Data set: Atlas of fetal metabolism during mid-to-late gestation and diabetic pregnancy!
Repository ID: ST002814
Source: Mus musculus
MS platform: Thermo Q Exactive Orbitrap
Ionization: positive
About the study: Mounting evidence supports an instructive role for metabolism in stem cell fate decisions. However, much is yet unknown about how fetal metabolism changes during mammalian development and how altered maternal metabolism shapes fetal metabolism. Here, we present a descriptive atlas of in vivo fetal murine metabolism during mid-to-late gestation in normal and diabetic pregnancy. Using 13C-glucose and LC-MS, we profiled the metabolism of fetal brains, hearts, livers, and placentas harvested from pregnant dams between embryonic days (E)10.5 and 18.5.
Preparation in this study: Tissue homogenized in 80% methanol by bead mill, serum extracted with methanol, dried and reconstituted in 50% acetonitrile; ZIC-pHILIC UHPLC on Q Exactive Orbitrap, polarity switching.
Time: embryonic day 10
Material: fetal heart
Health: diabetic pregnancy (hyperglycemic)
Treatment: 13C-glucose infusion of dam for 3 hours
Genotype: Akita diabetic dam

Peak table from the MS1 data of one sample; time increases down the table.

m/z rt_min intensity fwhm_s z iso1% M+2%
293.047 4.09 2.1e4 28 - - -
126.066 4.09 1.8e4 63 - - -
97.992 4.09 1.5e4 16 - - -
127.051 4.09 1.4e4 15 - - -
216.123 4.14 1.8e5 25 1 12 -
258.081 4.14 1.7e5 31 - - -
446.219 4.14 1.4e5 19 1 22 -
265.139 4.14 1.1e5 41 - - -
166.143 4.14 9.9e4 25 - - -
328.177 4.14 9.8e4 25 1 18 -
302.160 4.14 9.3e4 25 - - -
166.094 4.14 9.0e4 25 - - -
205.048 4.14 7.8e4 44 - - -
149.081 4.14 7.7e4 35 - - -
333.133 4.14 6.2e4 25 - - -
141.066 4.14 5.5e4 47 - - -
166.093 4.14 5.5e4 28 - - -
476.230 4.14 4.5e4 19 - - -
257.085 4.14 4.4e4 28 - - -
166.032 4.14 4.4e4 22 - - -
406.134 4.14 4.4e4 22 - - -
505.234 4.14 4.3e4 66 1 36 -
168.091 4.14 4.1e4 22 - - -
311.151 4.14 3.7e4 25 - - -
167.114 4.14 3.2e4 28 - - -
167.148 4.14 2.8e4 28 - - -
71.050 4.14 2.7e4 28 - - -
137.086 4.14 2.7e4 22 - - -
402.141 4.14 2.6e4 22 - - -
171.138 4.14 2.2e4 44 - - -
354.193 4.14 2.2e4 16 - - -
173.092 4.14 2.2e4 86 - - -
304.212 4.14 1.9e4 47 - - -
120.095 4.14 1.8e4 13 - - -
166.103 4.14 1.6e4 22 - - -
414.214 4.14 1.6e4 19 - - -
184.145 4.14 1.4e4 16 - - -
183.077 4.14 1.3e4 22 - - -
160.097 4.20 2.8e5 50 1 10 -
281.140 4.20 2.7e5 25 1 10 -
166.111 4.20 1.2e5 16 - - -
166.073 4.20 1.0e5 19 - - -
303.122 4.20 9.9e4 25 - - -
280.144 4.20 6.9e4 25 - - -
253.144 4.20 3.8e4 22 - - -
445.223 4.20 3.1e4 19 - - -
139.098 4.20 2.6e4 16 - - -
201.074 4.20 2.5e4 53 - - -
201.087 4.20 2.0e4 50 - - -
159.063 4.25 2.4e5 31 - - -
114.055 4.25 1.6e5 34 - - -
254.141 4.25 1.6e5 25 - - -
101.060 4.25 1.2e5 31 - - -
297.171 4.25 6.3e4 25 - - -
384.203 4.25 6.2e4 25 - - -
302.125 4.25 5.8e4 22 - - -
227.139 4.25 5.7e4 47 - - -
263.168 4.25 4.0e4 44 - - -
251.129 4.25 3.2e4 22 - - -
263.037 4.25 2.7e4 28 - - -
327.181 4.25 2.6e4 22 - - -
259.096 4.25 2.5e4 22 - - -
356.155 4.25 1.9e4 28 - - -
255.135 4.25 1.9e4 19 - - -
112.076 4.25 1.7e4 22 - - -
252.125 4.30 1.2e5 25 - - -
129.103 4.30 5.8e4 16 - - -
237.114 4.30 5.3e4 25 - - -
137.038 4.30 5.3e4 25 - - -
166.050 4.30 5.1e4 34 - - -
137.076 4.30 4.5e4 19 - - -
83.050 4.30 3.5e4 28 - - -
208.064 4.30 2.5e4 50 - - -
182.048 4.30 2.4e4 57 - - -
167.036 4.30 2.1e4 22 - - -
239.103 4.30 1.6e4 13 - - -
180.069 4.36 1.6e5 28 - - -
212.085 4.36 8.4e4 133 - - -
330.060 4.36 3.4e4 41 - - -
368.209 4.36 3.3e4 22 - - -
201.124 4.36 2.6e4 57 - - -
103.051 4.36 2.2e4 41 - - -
208.099 4.36 2.0e4 13 - - -
169.061 4.36 1.8e4 35 - - -
341.014 4.36 1.6e4 25 - - -
211.108 4.36 1.6e4 50 - - -
268.176 4.41 2.8e5 25 1 11 -
132.118 4.41 2.2e5 12 - - -
132.085 4.41 2.0e5 19 - - -
412.235 4.41 1.6e5 22 1 20 -
164.038 4.41 1.3e5 41 - - -
384.068 4.41 7.7e4 44 - - -
120.102 4.41 7.2e4 19 - - -
212.176 4.41 7.0e4 70 - - -
132.080 4.41 6.5e4 16 - - -
240.109 4.41 3.9e4 41 - - -
442.246 4.41 3.7e4 19 - - -
411.239 4.41 3.5e4 22 - - -
350.145 4.41 3.1e4 44 - - -
159.028 4.41 2.8e4 25 - - -
365.096 4.41 2.4e4 28 - - -
366.193 4.41 2.3e4 16 - - -
231.108 4.41 2.2e4 15 - - -
171.100 4.41 1.6e4 44 - - -
132.096 4.46 1.3e5 15 - - -
200.176 4.46 1.3e5 19 - - -
117.139 4.46 1.0e5 19 - - -
132.122 4.46 7.4e4 44 - - -
132.094 4.46 5.5e4 15 - - -
372.149 4.46 5.0e4 44 - - -
253.129 4.46 4.2e4 47 - - -
138.076 4.46 3.4e4 37 - - -
195.088 4.46 3.2e4 192 - - -
595.155 4.46 2.5e4 38 - - -
212.112 4.46 2.1e4 76 - - -
297.145 4.46 2.0e4 31 - - -
310.186 4.46 1.5e4 19 - - -
204.131 4.51 2.5e5 34 - - -
204.044 4.51 2.0e5 15 - - -
132.142 4.51 1.5e5 22 - - -
132.061 4.51 1.4e5 22 - - -
132.106 4.51 1.2e5 47 - - -
76.076 4.51 8.6e4 35 - - -
132.081 4.51 7.6e4 35 - - -
204.142 4.51 7.1e4 15 - - -
261.121 4.51 4.7e4 139 - - -
382.201 4.51 4.7e4 118 - - -
132.112 4.51 3.9e4 44 - - -
176.066 4.51 3.9e4 22 - - -
101.072 4.51 3.5e4 140 - - -
487.222 4.51 3.2e4 50 - - -
256.097 4.51 2.9e4 31 - - -
155.107 4.51 2.7e4 77 - - -
438.197 4.51 2.0e4 16 - - -
304.248 4.51 1.7e4 19 - - -
280.162 4.51 1.4e4 70 - - -
127.123 4.56 1.7e5 19 - - -
132.097 4.56 1.7e5 25 - - -
573.174 4.56 1.4e5 41 1 23 -
204.083 4.56 1.3e5 31 1 25 -
268.141 4.56 1.2e5 31 1 16 -
204.166 4.56 9.9e4 12 - - -
204.077 4.56 5.8e4 28 - - -
126.078 4.56 5.6e4 28 - - -
420.180 4.56 3.6e4 28 - - -
768.399 4.56 2.4e4 44 - - -
223.097 4.56 1.8e4 25 - - -
314.137 4.56 1.8e4 25 - - -
110.035 4.56 1.7e4 22 - - -
232.129 4.56 1.7e4 18 - - -
256.176 4.56 1.6e4 99 - - -
370.234 4.62 1.2e5 44 1 26 -
204.136 4.62 1.2e5 37 - - -
231.074 4.62 7.2e4 31 - - -
210.124 4.62 6.5e4 22 - - -
84.081 4.62 2.9e4 28 - - -
331.223 4.62 2.0e4 38 - - -
180.160 4.62 1.5e4 28 - - -
205.121 4.67 1.4e5 34 - - -
132.143 4.67 1.3e5 22 - - -
186.160 4.67 6.5e4 25 - - -
192.066 4.67 6.0e4 31 - - -
132.109 4.67 5.9e4 44 - - -
209.069 4.67 5.1e4 82 - - -
514.312 4.67 4.1e4 34 - - -
168.041 4.67 3.5e4 31 - - -
440.063 4.67 2.9e4 41 - - -
183.042 4.67 2.8e4 35 - - -
376.233 4.67 2.4e4 22 - - -
168.077 4.72 2.3e5 31 1 10 -
204.110 4.72 1.4e5 34 - - -
204.162 4.72 1.4e5 37 - - -
259.104 4.72 1.2e5 32 - - -
85.028 4.72 1.2e5 38 - - -
133.099 4.72 9.8e4 37 - - -
350.192 4.72 6.9e4 25 - - -
145.050 4.72 6.4e4 34 - - -
204.139 4.72 6.3e4 25 - - -
198.087 4.72 5.4e4 38 - - -
118.066 4.72 4.6e4 86 - - -
677.211 4.72 3.0e4 32 - - -
267.134 4.72 2.6e4 44 - - -
319.140 4.72 2.4e4 13 - - -
136.076 4.72 2.3e4 28 - - -
365.207 4.72 2.3e4 105 - - -
132.098 4.78 1.7e5 16 - - -
204.104 4.78 9.3e4 28 - - -
241.080 4.78 9.2e4 32 - - -
204.144 4.78 7.3e4 35 - - -
132.113 4.78 4.9e4 29 - - -
239.107 4.78 4.8e4 32 - - -
165.087 4.78 4.1e4 35 - - -
222.108 4.78 3.9e4 32 - - -
233.113 4.78 3.9e4 32 - - -
210.080 4.78 3.9e4 44 - - -
288.123 4.78 3.0e4 34 - - -
211.144 4.78 2.9e4 70 - - -
102.067 4.78 2.6e4 28 - - -
342.311 4.78 2.3e4 25 - - -
450.191 4.78 1.9e4 35 - - -
